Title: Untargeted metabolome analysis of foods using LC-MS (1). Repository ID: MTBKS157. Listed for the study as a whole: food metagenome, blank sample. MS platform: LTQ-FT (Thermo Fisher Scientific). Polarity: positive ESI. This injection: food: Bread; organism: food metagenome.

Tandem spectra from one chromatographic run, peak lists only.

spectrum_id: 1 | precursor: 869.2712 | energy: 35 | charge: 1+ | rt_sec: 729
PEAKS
m=525.5536 h=114
m=526.4941 h=64
m=527.2510 h=189
m=543.2776 h=58
m=544.2117 h=82
m=671.5701 h=172
m=687.5539 h=122
m=688.2927 h=105
m=705.3766 h=215
m=706.3095 h=1000
m=707.4202 h=601
m=725.5706 h=54
m=778.9691 h=48
m=851.0030 h=58

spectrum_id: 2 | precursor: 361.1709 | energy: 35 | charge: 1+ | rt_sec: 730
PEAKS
m=117.9260 h=1000
m=180.0283 h=41
m=193.8542 h=45
m=325.1519 h=120
m=325.9361 h=683
m=343.1995 h=81
m=344.2534 h=61

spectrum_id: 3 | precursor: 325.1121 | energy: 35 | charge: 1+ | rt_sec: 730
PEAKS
m=144.9056 h=49
m=162.9582 h=79
m=253.0031 h=72
m=258.9570 h=126
m=271.0703 h=195
m=288.7929 h=1000
m=307.0515 h=80

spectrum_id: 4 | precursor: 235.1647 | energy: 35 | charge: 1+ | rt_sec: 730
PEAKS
m=117.9530 h=1000
m=132.0359 h=70

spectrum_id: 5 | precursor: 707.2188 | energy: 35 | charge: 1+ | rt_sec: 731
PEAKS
m=365.1774 h=1000
m=366.2270 h=142
m=527.2767 h=68
m=545.1540 h=455
m=546.2121 h=177
m=647.2744 h=51
m=690.1254 h=52

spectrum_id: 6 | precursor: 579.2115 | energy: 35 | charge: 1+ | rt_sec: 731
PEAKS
m=189.9897 h=55
m=255.3170 h=80
m=270.2850 h=77
m=325.0955 h=1000
m=326.0014 h=165
m=326.9767 h=97
m=398.3735 h=74
m=407.6518 h=375
m=415.8412 h=103
m=416.8287 h=655
m=422.8798 h=83
m=428.4052 h=60
m=451.3672 h=190
m=452.1595 h=53
m=452.7692 h=56
m=459.1163 h=61
m=461.2734 h=181
m=486.8571 h=178
m=516.0327 h=134
m=558.9376 h=82
m=560.3686 h=122
m=561.1997 h=204

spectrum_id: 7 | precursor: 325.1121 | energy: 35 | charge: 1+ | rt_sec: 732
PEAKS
m=144.9048 h=52
m=162.9112 h=93
m=252.9520 h=73
m=258.8130 h=145
m=270.9789 h=245
m=288.2664 h=164
m=288.8992 h=1000
m=307.0792 h=76

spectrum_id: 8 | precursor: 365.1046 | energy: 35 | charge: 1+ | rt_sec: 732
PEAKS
m=184.9804 h=183
m=203.0083 h=1000
m=275.0849 h=213
m=305.2120 h=102
m=347.1847 h=234

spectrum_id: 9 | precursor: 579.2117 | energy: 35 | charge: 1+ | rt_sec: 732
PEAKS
m=254.9345 h=411
m=270.7713 h=103
m=276.8815 h=112
m=288.8592 h=159
m=309.0898 h=107
m=325.0585 h=1000
m=326.7429 h=86
m=407.1744 h=85
m=408.1364 h=155
m=416.9854 h=228
m=423.2144 h=59
m=451.0524 h=468
m=451.7559 h=244
m=486.3448 h=188
m=487.0004 h=166
m=514.4606 h=185
m=525.4863 h=220
m=532.3175 h=109
m=533.3013 h=86
m=543.3290 h=68
m=560.8265 h=495
m=561.6611 h=64

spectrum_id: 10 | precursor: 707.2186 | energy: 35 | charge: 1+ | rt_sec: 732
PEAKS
m=365.2712 h=1000
m=366.1064 h=89
m=527.3035 h=96
m=545.2178 h=413

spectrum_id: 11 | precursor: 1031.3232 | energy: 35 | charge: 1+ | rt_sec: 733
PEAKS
m=526.9905 h=130
m=689.4418 h=211
m=706.2753 h=193
m=707.5228 h=80
m=851.6066 h=65
m=867.5192 h=120
m=869.3203 h=1000
m=874.5894 h=93
m=936.3647 h=99

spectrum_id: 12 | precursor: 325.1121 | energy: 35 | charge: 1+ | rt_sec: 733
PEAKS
m=162.8880 h=96
m=252.9382 h=73
m=258.8044 h=135
m=271.0026 h=202
m=288.7830 h=1000
m=307.0347 h=83

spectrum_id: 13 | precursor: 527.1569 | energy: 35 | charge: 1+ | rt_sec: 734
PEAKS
m=347.1880 h=121
m=365.1814 h=1000

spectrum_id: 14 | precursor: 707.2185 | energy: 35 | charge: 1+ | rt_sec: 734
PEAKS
m=347.2695 h=64
m=365.1373 h=1000
m=366.1272 h=105
m=526.2372 h=42
m=527.2886 h=73
m=543.2576 h=45
m=544.2075 h=77
m=545.2747 h=439
m=617.4316 h=50
m=689.6074 h=45

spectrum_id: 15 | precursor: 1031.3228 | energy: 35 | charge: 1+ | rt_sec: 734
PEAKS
m=474.4736 h=90
m=491.4243 h=466
m=527.3375 h=172
m=617.3534 h=65
m=683.4633 h=152
m=689.4257 h=228
m=707.5704 h=220
m=864.8447 h=163
m=868.2582 h=307
m=869.3674 h=1000
m=991.7076 h=233

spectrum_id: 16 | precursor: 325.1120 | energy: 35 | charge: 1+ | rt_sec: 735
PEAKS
m=146.1086 h=46
m=162.8258 h=48
m=164.0844 h=45
m=253.9898 h=52
m=268.1655 h=50
m=269.2624 h=360
m=270.2520 h=90
m=272.0254 h=289
m=289.8956 h=1000
m=307.9989 h=85

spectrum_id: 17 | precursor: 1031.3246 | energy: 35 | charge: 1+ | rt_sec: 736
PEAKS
m=687.0812 h=62
m=688.5767 h=66
m=705.3743 h=240
m=707.3090 h=340
m=861.9803 h=74
m=868.3525 h=146
m=869.3000 h=1000
m=874.9056 h=68

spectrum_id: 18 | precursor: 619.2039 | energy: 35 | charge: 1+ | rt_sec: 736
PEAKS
m=277.0735 h=517
m=365.2401 h=1000
m=447.1825 h=96
m=456.3149 h=68
m=457.4175 h=60

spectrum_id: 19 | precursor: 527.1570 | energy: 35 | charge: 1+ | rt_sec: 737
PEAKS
m=347.2438 h=100
m=365.1672 h=1000

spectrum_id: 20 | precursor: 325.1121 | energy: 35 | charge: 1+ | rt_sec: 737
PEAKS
m=163.8141 h=41
m=218.0835 h=87
m=223.7988 h=44
m=241.9331 h=105
m=253.8766 h=129
m=268.2982 h=152
m=269.2485 h=1000
m=270.0742 h=63
m=271.9928 h=242
m=289.3436 h=373
m=290.0304 h=888
m=307.9968 h=232

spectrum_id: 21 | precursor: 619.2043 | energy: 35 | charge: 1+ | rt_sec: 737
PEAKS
m=277.1625 h=426
m=365.1562 h=1000
m=457.3928 h=52

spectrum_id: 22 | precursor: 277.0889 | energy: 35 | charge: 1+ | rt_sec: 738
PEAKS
m=114.9109 h=100
m=185.0212 h=1000

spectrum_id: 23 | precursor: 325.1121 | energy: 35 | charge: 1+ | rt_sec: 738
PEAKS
m=144.8378 h=40
m=254.0406 h=49
m=259.0823 h=80
m=259.9400 h=123
m=269.3159 h=46
m=272.0905 h=230
m=289.2136 h=186
m=289.9520 h=1000
m=308.0714 h=113

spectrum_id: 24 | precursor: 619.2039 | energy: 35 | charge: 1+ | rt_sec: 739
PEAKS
m=277.1887 h=699
m=365.1570 h=1000
m=456.2943 h=115
m=595.0905 h=45

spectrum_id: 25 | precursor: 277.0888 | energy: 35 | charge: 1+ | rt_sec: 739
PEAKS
m=114.9235 h=114
m=184.9901 h=1000

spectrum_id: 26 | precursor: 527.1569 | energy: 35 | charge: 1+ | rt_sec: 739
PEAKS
m=347.0892 h=123
m=365.2054 h=1000
m=366.1663 h=246

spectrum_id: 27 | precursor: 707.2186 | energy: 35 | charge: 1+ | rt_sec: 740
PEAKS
m=365.2396 h=1000
m=544.2722 h=84
m=545.2565 h=51

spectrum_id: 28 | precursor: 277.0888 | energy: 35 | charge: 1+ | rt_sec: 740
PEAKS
m=115.0365 h=89
m=185.0725 h=1000

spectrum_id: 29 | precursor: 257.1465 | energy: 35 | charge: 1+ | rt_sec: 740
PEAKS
m=139.9796 h=1000
m=213.0000 h=96

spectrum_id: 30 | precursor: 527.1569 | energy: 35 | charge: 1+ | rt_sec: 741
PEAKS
m=347.1744 h=96
m=365.2007 h=1000
m=366.1923 h=268
